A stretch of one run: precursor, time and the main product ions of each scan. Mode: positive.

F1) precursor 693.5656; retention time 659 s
strong (>30%): 693.566
medium (5-30%): 691.562 691.468 416.319 341.295 226.950

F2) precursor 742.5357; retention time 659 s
strong (>30%): 742.534
medium (5-30%): 740.843 740.493 740.173 461.281 460.278
weak (<5%): 675.552 671.592

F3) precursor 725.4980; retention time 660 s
strong (>30%): 725.494 686.435 685.439
medium (5-30%): 723.596 721.963 687.438 685.377
weak (<5%): 722.477 711.217

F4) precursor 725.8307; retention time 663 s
strong (>30%): 725.828 685.437
medium (5-30%): 686.438 609.481
weak (<5%): 687.444

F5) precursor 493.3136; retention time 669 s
strong (>30%): 493.313
medium (5-30%): 493.229

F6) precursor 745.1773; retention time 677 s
strong (>30%): 745.175
weak (<5%): 559.533 226.957

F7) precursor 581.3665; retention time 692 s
strong (>30%): 581.367
medium (5-30%): 226.952

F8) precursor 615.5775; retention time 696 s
strong (>30%): 615.580
weak (<5%): 612.549

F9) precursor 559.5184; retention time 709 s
strong (>30%): 559.518
weak (<5%): 90.977

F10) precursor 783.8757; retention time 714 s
strong (>30%): 783.870
medium (5-30%): 781.186 226.951

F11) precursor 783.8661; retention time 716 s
strong (>30%): 783.870
weak (<5%): 782.014 781.179 343.223 302.216 187.037

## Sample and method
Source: Homo sapiens
Instrument: maXis
Preparation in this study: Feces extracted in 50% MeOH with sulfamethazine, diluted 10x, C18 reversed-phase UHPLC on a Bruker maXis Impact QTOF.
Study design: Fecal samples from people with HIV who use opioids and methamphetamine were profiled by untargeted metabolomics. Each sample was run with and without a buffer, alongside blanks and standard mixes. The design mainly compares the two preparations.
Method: C18 RP-UHPLC, Bruker maXis Impact
Treatment: no buffer
Clinical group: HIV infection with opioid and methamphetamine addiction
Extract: 50% methanol
Material: feces
Dataset: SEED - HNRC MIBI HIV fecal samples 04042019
